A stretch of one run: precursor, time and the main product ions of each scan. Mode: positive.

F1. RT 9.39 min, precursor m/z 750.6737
mz: 88.113 451.382 453.395 463.379 465.404 477.397 479.412 491.407 493.417 505.433 507.436 521.448 522.514 533.462 535.474 547.471 549.488 549.510 561.493 563.503 575.503 589.511 603.520 715.578 715.654 732.719 733.668 733.774 750.670
Height: 22.92 2.89 7.09 1.29 0.83 7.87 3.09 2.88 2.70 1.57 1.69 0.90 1.00 1.87 1.27 1.00 1.80 0.73 1.38 1.27 6.49 1.75 0.72 0.85 0.88 1.73 0.79 0.89 100.00

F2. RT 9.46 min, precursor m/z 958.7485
mz: 59.063 88.114 337.274 339.282 361.274 599.500 605.526 605.557 607.384 613.483 623.471 623.487 623.521 637.478 647.451 647.477 647.506 649.517 663.429 663.457 663.488 671.501 680.480 680.632 743.664 821.440 839.500 881.574 898.601 898.786 900.769 905.790 923.773 940.896 941.720 958.746
Height: 1.12 2.80 0.87 0.98 0.71 0.72 0.97 2.08 1.45 2.58 1.18 0.88 1.47 1.89 0.75 2.18 10.88 13.37 0.71 4.91 0.91 1.48 1.08 2.46 0.80 1.35 0.85 1.52 1.94 0.71 0.71 0.71 0.72 0.90 10.49 100.00

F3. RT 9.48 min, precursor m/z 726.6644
mz: 88.113 95.088 325.312 369.344 453.382 453.415 467.386 467.406 481.428 495.436 495.459 509.459 509.492 523.470 543.498 667.476 685.422 685.437 685.466 691.620 691.642 708.697 708.730 709.507 709.634 709.663 726.670
Height: 4.33 0.56 1.04 1.11 2.89 1.23 0.93 6.56 10.97 2.08 5.88 12.56 1.14 5.84 1.34 1.12 1.13 4.93 1.89 2.27 2.27 2.68 1.15 0.77 0.77 1.15 100.00

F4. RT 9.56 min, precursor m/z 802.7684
mz: 161.133 184.071 264.268 501.398 502.398 502.495 502.515 503.408 505.423 507.440 520.503 522.523 527.406 528.415 529.416 531.439 538.514 540.527 543.448 545.459 547.472 557.448 559.480 573.485 575.500 577.520 578.519 579.526 585.497 587.514 601.516 767.650 784.755 785.664 795.654
Height: 4.71 7.55 6.52 7.54 16.28 4.30 3.89 40.74 28.32 8.82 8.70 26.72 6.19 24.76 22.59 6.99 4.02 5.12 3.71 5.50 8.23 3.38 8.95 11.70 5.69 16.92 66.61 95.73 4.66 7.18 100.00 5.49 66.02 12.73 5.31

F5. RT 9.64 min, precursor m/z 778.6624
mz: 221.050 263.234 461.295 473.335 479.410 481.424 491.338 493.427 505.425 507.438 519.438 521.457 522.523 533.455 535.472 540.543 547.474 549.478 561.486 563.506 575.501 577.514 589.518 603.524 725.618 731.599 743.622 760.760 761.611 761.651
Height: 14.52 4.39 3.70 23.86 47.84 82.14 3.89 58.24 32.89 84.90 87.14 19.08 21.75 29.66 38.78 3.80 20.20 3.60 100.00 9.93 30.46 6.94 16.09 7.15 7.31 4.02 94.65 8.05 5.65 19.13

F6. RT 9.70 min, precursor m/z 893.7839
mz: 285.221 311.257 337.274 338.277 571.473 572.477 573.489 574.492 577.519 578.523 593.514 594.516 595.471 596.473 597.490 598.492 599.503 600.505 619.531 620.531 621.486 622.492 624.508 858.706 876.720
Height: 5.58 8.79 9.66 4.88 33.82 61.51 57.03 100.00 4.66 9.84 5.16 9.23 24.11 49.86 29.17 62.59 11.15 21.57 8.21 19.81 19.54 43.54 7.33 11.99 99.09

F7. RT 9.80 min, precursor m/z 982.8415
mz: 88.112 897.690 899.717 900.713 922.631 924.710 982.833
Height: 5.21 18.32 5.18 53.17 2.15 22.40 100.00

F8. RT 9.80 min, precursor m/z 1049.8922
mz: 184.072 683.465 767.643 769.655 771.649 793.661 899.712 1031.900 1049.896
Height: 9.14 1.50 1.07 0.75 10.72 0.62 1.39 9.70 100.00

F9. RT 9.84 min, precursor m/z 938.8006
mz: 88.113 339.289 549.485 575.504 577.518 601.520 603.531 617.515 623.501 625.521 627.534 629.549 639.494 903.744 921.755 938.794
Height: 5.83 1.07 1.22 1.09 3.39 4.77 10.80 1.73 3.18 7.42 18.23 2.53 1.53 1.13 8.80 100.00

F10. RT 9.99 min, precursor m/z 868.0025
mz: 88.113 89.116 117.105 523.453 523.474 550.477 550.503 551.494 552.516 561.491 563.793 563.809 564.794 564.816 565.796 568.501 575.505 578.528 579.515 579.536 580.518 580.549 587.598 593.501 599.497 608.543 611.884 625.504 799.674 849.755 850.710 850.776
Height: 33.08 14.93 11.41 60.64 78.59 14.84 22.26 39.62 69.40 19.98 15.02 12.52 25.05 29.00 29.02 15.08 32.88 100.00 92.07 85.59 71.51 35.19 30.67 20.54 33.56 15.61 91.28 15.82 47.69 12.29 30.75 70.72

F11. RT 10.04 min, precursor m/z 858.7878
mz: 263.236 559.471 561.486 563.502 573.486 575.503 585.484 587.502 599.502 601.514 823.713 841.727 856.019
Height: 3.82 18.64 100.00 18.34 27.07 9.03 13.19 25.39 73.86 9.01 6.38 46.70 3.13

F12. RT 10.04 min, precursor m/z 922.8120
mz: 293.226 294.230 311.236 312.240 313.268 314.275 337.271 573.486 574.487 575.503 576.506 577.510 597.486 599.503 600.508 601.512 602.522 603.525 622.492 623.500 624.507 625.517 627.532 647.502 648.506 649.510 650.524 651.527 887.736 905.754 919.829
Height: 3.10 3.58 6.83 6.15 6.00 4.12 4.42 4.48 4.29 41.66 100.00 89.52 7.04 39.15 13.82 20.50 3.03 3.59 4.15 20.00 22.62 79.01 12.64 5.78 24.80 37.52 3.58 8.63 9.29 86.71 5.67

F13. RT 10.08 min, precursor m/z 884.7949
mz: 561.489 575.497 585.486 587.502 589.517 597.486 599.502 601.516 625.518 849.736 867.744
Height: 3.82 3.74 27.37 100.00 29.51 9.98 69.04 13.17 4.11 5.43 53.42

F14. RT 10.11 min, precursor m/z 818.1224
mz: 184.068 518.512 518.540 520.543 521.472 523.471 536.515 547.479 573.474 800.773 800.806
Height: 41.10 17.24 22.99 11.52 46.11 34.66 23.38 23.62 24.18 100.00 14.28

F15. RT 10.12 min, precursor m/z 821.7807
mz: 263.236 520.445 521.456 522.461 523.472 524.475 547.472 548.475 549.488 550.491 551.502 552.505 575.503 576.507 577.518 578.521 603.534 604.538 804.717 819.116
Height: 3.16 4.74 23.90 39.83 51.61 82.09 56.42 100.00 25.48 50.79 3.37 6.83 37.85 85.58 8.23 20.82 4.55 13.30 7.51 4.44

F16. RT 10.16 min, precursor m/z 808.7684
mz: 509.457 521.455 523.473 535.472 537.488 549.488 551.507 563.504 577.516 591.537 791.710
Height: 64.12 18.99 35.76 100.00 52.32 83.82 3.88 75.89 13.17 10.64 3.23

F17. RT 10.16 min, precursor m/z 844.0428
mz: 262.247 518.517 524.467 544.560 786.609 825.783 826.787
Height: 14.09 79.26 79.71 40.60 97.65 100.00 25.03

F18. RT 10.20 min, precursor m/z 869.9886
mz: 135.122 184.073 233.195 236.244 264.257 265.273 523.469 524.477 547.460 549.501 551.512 554.517 564.519 572.481 573.482 575.516 577.517 579.540 588.610 589.605 597.479 599.508 603.529 782.539 782.556 782.583 782.610 851.812 852.713 852.831 853.740 855.731 855.743 855.767 855.789
Height: 12.25 10.72 20.13 28.36 17.13 42.94 30.14 24.13 24.67 41.93 55.70 55.86 12.52 31.52 96.94 18.97 25.33 31.73 12.79 25.60 31.30 100.00 64.74 22.11 22.11 65.32 22.11 61.52 61.56 15.39 92.40 23.12 23.12 7.71 15.42

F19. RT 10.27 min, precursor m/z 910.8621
mz: 203.178 262.252 264.269 269.226 287.236 313.260 327.289 337.274 339.290 563.504 565.518 577.520 589.520 591.533 601.519 606.619 611.502 612.608 613.517 623.503 625.519 628.602 630.617 637.521 651.535 828.708 875.749 892.848 893.758 907.883
Height: 4.09 5.23 3.87 5.68 8.12 3.13 5.44 3.64 4.31 26.76 8.32 7.19 100.00 25.74 3.53 3.80 19.64 9.39 19.56 28.54 13.29 3.12 10.82 10.72 4.35 24.04 3.89 64.85 42.23 3.64

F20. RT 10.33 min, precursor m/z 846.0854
mz: 265.288 547.461 547.481 548.495 549.484 551.486 551.499 572.450 573.472 573.498 575.492 575.526 579.546 589.576 600.500 758.572 828.816 829.754
Height: 15.67 45.00 22.50 41.30 86.42 30.13 37.66 15.34 53.74 80.63 100.00 23.07 54.04 31.14 15.71 97.18 13.84 18.48

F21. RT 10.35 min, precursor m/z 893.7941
mz: 88.112 264.267 265.266 551.499 577.524 578.523 580.533 580.563 606.555 615.621 828.670 858.737 876.761 893.805
Height: 5.56 1.35 1.27 1.83 21.13 41.67 3.05 1.99 2.04 1.79 4.51 4.43 3.75 100.00

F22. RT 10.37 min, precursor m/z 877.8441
mz: 264.239 575.503 576.507 577.510 578.516 579.525 580.528 601.518 602.522 603.525 604.529 605.541 606.543 842.760 860.770 874.994
Height: 3.23 15.55 55.66 94.93 100.00 82.26 67.30 12.29 53.64 96.36 87.49 9.52 8.51 5.32 33.93 3.57

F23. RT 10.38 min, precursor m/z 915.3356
mz: 609.866 610.873 611.879 612.885 613.892 614.892 915.333
Height: 7.77 63.48 65.43 47.66 19.90 2.81 100.00

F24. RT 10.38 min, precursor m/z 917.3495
mz: 611.880 612.884 613.891 614.895 917.345
Height: 22.81 97.71 74.22 14.92 100.00

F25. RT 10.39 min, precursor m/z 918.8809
mz: 612.886 613.891 614.896 615.900
Height: 10.24 100.00 53.91 4.27

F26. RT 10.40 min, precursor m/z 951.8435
mz: 313.257 314.258 339.286 340.286 575.502 576.506 577.516 578.521 601.517 602.522 603.533 604.537 624.505 625.521 626.524 627.531 628.539 629.548 630.553 649.519 650.521 651.535 652.537 653.550 654.555 677.549 678.555 916.784 934.794 948.781
Height: 9.65 4.98 9.43 5.56 4.84 6.18 23.28 32.61 4.54 7.84 49.12 84.16 3.84 4.59 8.27 4.71 9.61 17.03 35.44 11.02 26.96 31.33 70.21 11.69 30.10 11.19 29.30 5.79 100.00 5.43

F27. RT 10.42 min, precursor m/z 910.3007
mz: 604.852 605.840 606.845 607.853 608.863 609.868 610.875 611.880 611.905 612.882 613.893 627.539 907.378 910.306
Height: 0.90 13.92 17.96 14.84 13.33 10.10 6.46 4.42 0.86 3.52 1.12 0.91 0.63 100.00

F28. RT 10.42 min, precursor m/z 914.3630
mz: 608.855 609.867 610.873 611.880 612.886 613.889 895.870
Height: 8.62 87.15 100.00 77.86 44.43 18.44 7.65

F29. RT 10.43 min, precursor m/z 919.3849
mz: 612.885 613.893 614.896 615.899
Height: 6.09 66.17 100.00 9.49

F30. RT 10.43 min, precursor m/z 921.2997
mz: 613.895 614.893 615.898 616.902
Height: 14.51 57.29 100.00 75.03

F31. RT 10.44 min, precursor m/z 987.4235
mz: 88.112 905.757 929.755 987.425
Height: 7.71 48.00 3.81 100.00

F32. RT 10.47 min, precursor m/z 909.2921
mz: 102.128 278.287 577.523 580.541 604.835 605.840 606.858 607.842 607.866 608.869 625.517 626.613 627.531 627.549 627.568 628.640 653.552 891.761 905.767 906.849 909.292
Height: 23.11 9.04 16.69 7.51 11.83 8.75 5.93 6.60 6.02 18.23 14.49 6.11 18.07 7.81 7.30 14.53 13.68 7.18 38.15 6.12 100.00

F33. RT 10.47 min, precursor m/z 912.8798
mz: 203.179 264.268 269.227 287.237 327.291 339.291 565.521 589.521 591.535 599.503 611.506 613.517 614.624 615.534 625.516 627.532 630.619 632.637 639.534 830.722 894.863 895.773
Height: 4.77 9.65 5.74 10.29 4.40 3.62 10.75 4.01 100.00 5.89 6.62 21.11 13.59 6.00 23.75 7.70 7.84 8.66 6.59 3.39 90.35 26.60

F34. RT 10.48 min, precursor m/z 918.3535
mz: 612.886 613.891 614.895 918.354
Height: 6.86 66.65 6.52 100.00

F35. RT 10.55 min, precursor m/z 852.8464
mz: 550.492 551.502 552.507 553.510 577.521 578.523 579.526 580.537 581.539 835.760
Height: 5.46 26.59 60.74 62.94 32.25 90.33 100.00 3.37 4.14 4.70

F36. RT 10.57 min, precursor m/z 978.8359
mz: 119.027 339.290 341.284 577.524 601.513 603.536 629.551 631.567 651.536 653.548 655.559 677.545 677.569 679.564 681.583 943.801 961.822 978.849
Height: 1.11 0.87 1.06 1.42 0.78 9.05 1.96 1.91 1.66 1.14 0.76 1.23 0.62 10.75 2.85 1.04 10.47 100.00

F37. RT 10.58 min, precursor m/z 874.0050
mz: 261.219 264.265 265.257 337.270 551.496 573.481 574.459 574.496 575.502 575.530 576.508 576.619 577.524 578.521 594.611 599.485 599.509 600.506 600.590 601.514 601.530 602.501 602.530 603.537 617.625 838.732 838.761 856.750 856.807 856.851 856.919 857.752 870.969 871.018
Height: 6.06 9.20 6.87 6.02 5.50 14.02 4.49 40.49 53.32 15.74 100.00 10.12 33.12 13.35 4.57 11.31 24.58 97.00 4.59 24.21 10.34 12.65 17.09 9.21 11.06 4.07 6.78 49.46 4.11 6.17 4.11 5.49 4.15 9.68

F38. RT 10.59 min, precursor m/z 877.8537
mz: 265.252 575.503 576.506 577.517 578.521 579.533 580.535 603.533 604.537 605.553 606.550 860.779 875.004
Height: 5.42 20.21 31.62 74.17 100.00 19.01 28.22 59.72 87.11 3.99 9.68 18.12 6.15

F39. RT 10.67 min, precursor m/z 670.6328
mz: 149.128 204.179 369.350 369.366 370.355 371.359 372.365 373.367 670.635
Height: 4.03 3.54 7.62 3.69 51.71 100.00 77.34 24.15 75.44

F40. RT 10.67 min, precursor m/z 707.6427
mz: 59.063 385.393 672.707 690.729 707.646
Height: 27.83 3.19 1.05 8.00 100.00

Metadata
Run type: pooled QC
Method: reversed-phase LC-MS positive mode QTOF
Data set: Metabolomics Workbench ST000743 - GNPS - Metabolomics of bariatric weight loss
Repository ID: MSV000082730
